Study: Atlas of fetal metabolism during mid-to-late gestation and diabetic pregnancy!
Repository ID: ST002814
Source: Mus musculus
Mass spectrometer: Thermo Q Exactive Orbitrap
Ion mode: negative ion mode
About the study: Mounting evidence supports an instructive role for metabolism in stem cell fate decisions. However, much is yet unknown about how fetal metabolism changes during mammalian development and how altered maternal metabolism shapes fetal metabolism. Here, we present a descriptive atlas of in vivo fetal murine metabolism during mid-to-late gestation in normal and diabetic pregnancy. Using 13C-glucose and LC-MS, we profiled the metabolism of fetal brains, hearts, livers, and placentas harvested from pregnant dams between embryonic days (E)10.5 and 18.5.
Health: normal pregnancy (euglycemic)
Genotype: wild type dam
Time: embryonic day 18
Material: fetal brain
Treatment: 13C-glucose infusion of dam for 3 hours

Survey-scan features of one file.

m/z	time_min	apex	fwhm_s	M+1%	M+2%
126.0543	12.58	2.3e4	46	-	-
170.0806	12.58	2.2e4	531	-	-
184.9880	12.58	2.1e4	157	-	-
196.0351	12.58	1.8e4	23	-	-
158.0805	12.58	1.8e4	537	-	-
86.0231	12.58	1.7e4	50	-	-
533.1701	12.58	1.4e4	17	-	-
230.9848	12.58	1.4e4	471	-	-
85.0027	12.58	1.2e4	234	-	-
87.0184	12.58	1.1e4	96	-	-
248.0790	12.58	1.1e4	34	-	-
358.0070	12.64	8.3e4	30	-	-
502.0103	12.64	6.1e4	26	-	-
707.0737	12.64	4.9e4	30	-	-
320.1359	12.64	4.7e4	30	-	-
301.9934	12.64	4.7e4	20	-	-
320.1111	12.64	4.3e4	20	-	-
423.0374	12.64	4.1e4	26	-	-
344.0473	12.64	3.8e4	30	-	-
302.1119	12.64	2.4e4	27	-	-
783.0649	12.64	2.3e4	23	-	-
159.5041	12.64	2.2e4	20	-	-
205.1583	12.64	1.9e4	306	-	-
269.2475	12.64	1.7e4	193	-	-
360.0408	12.64	1.6e4	27	-	-
441.9955	12.64	1.5e4	20	-	-
136.0386	12.64	1.2e4	74	-	-
160.0234	12.64	1.1e4	328	-	-
125.0227	12.64	1.1e4	463	-	-
141.0176	12.64	1.0e4	428	-	-
95.0234	12.64	1.0e4	325	-	-
166.0291	12.64	9.1e3	304	-	-
320.1280	12.70	1.1e5	23	-	-
319.9048	12.70	6.5e4	26	-	-
182.9364	12.70	5.1e4	56	-	-
306.1653	12.70	4.7e4	26	-	-
244.1650	12.70	3.2e4	23	-	-
182.9793	12.70	3.1e4	30	-	-
723.0399	12.70	2.5e4	27	-	-
122.0230	12.70	2.2e4	217	-	-
